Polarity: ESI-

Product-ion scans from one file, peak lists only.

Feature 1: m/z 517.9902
305.9731:5 303.9933:5 303.9762:10 301.9786:5 252.9715:10 250.9739:48 248.9752:50 246.9824:14 231.9579:5 199.9683:8 197.9734:50 195.9767:100 193.9765:24 144.9637:12 142.9705:22 140.9712:12 96.9147:5 87.9685:5

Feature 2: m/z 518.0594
289.0227:5 183.9977:100 96.9670:55 78.9558:10

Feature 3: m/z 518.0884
422.0022:5 395.9980:5 395.0325:14 377.0251:5 311.1085:14 311.0887:5 293.0823:9 289.1255:5 289.1159:9 271.1034:14 211.0043:5 210.9941:5 183.9959:100 96.9684:33 78.9546:14

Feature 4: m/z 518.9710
501.1173:58 500.8535:12 483.1192:24 482.8232:24 464.9509:12 464.9025:35 464.8239:12 459.3139:12 457.1335:24 446.9143:12 446.8876:12 439.1242:24 421.1284:12 420.9988:12 420.8866:12 418.8369:12 408.0989:12 404.9505:12 404.9279:12 399.0040:12 386.9311:12 360.9307:12 318.8941:12 301.9702:82 297.0413:24 278.8827:46 258.0502:12 198.9233:24 186.8210:12 176.9374:100 158.9192:24 96.9641:12 78.9556:24 59.0109:12

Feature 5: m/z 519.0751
476.0782:9 459.3481:9 459.3211:37 446.9302:9 343.0548:9 343.0341:27 343.0185:9 321.0582:45 321.0482:100 299.0548:18 297.0517:27 297.0347:9 255.0687:9 248.9617:9 237.0797:9 194.9938:9 176.9920:9 175.0320:53 132.0273:45 125.0341:9 78.9571:18 59.0099:27

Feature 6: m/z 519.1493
519.1453:100 483.2715:4 475.1510:4 459.3300:62 438.8401:4 423.4388:4 390.9828:4 381.3636:4 313.0988:4 311.1654:11 297.0419:7 237.0646:4 165.0494:18 146.9585:7 119.9412:7 96.9519:4 61.9867:4 59.0121:11

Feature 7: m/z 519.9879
460.3225:18 459.3267:6 305.9724:6 303.9854:6 298.0461:6 254.9654:6 252.9733:25 250.9800:66 248.9747:19 246.9775:6 233.9425:6 199.9659:19 197.9690:100 195.9763:65 193.9742:25 144.9668:14 142.9702:18 140.9742:11 59.0110:11

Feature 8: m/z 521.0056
466.9808:11 407.0290:7 407.0092:7 389.0071:7 347.0446:100 329.0358:19 291.0800:11 283.0244:7 223.0278:7 211.0103:7 96.9656:7 78.9545:7 59.0120:7

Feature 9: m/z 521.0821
483.1505:4 299.0276:100 282.9958:7 239.0601:4 225.0057:9 223.0297:16 165.0347:18 149.0080:4 59.0109:4

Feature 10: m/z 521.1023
521.0962:8 422.8637:4 293.0266:4 261.0497:100 259.0384:56 239.0579:4 227.0623:70 223.0213:8 183.0795:31 181.0595:6 165.0653:10 165.0365:4 158.0203:4 155.0800:16 127.0500:6 124.0380:4 105.9917:8 74.0260:4 59.0088:6 41.9964:4

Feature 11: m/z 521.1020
521.0962:8 422.8637:4 293.0266:4 261.0497:100 259.0384:56 239.0579:4 227.0623:70 223.0213:8 183.0795:31 181.0595:6 165.0653:10 165.0365:4 158.0203:4 155.0800:16 127.0500:6 124.0380:4 105.9917:8 74.0260:4 59.0088:6 41.9964:4

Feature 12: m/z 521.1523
503.1483:100 503.1263:67 484.9867:67 484.9342:33 484.8662:33 471.1125:33 466.9194:33 466.9103:67 466.8921:67 459.1636:33 459.1486:33 448.8978:67 441.1464:67 441.0314:33 427.1325:33 423.0250:33 422.8490:33 407.0028:33 388.9373:67 386.9338:33 365.0391:33 347.0309:67 346.9839:33 321.1303:33 301.9604:100 291.1202:33 256.9065:100 239.0382:33 234.9088:33 223.0212:67 176.9318:100 171.8627:33 165.0382:67 158.9245:100 78.9556:67 59.0087:33
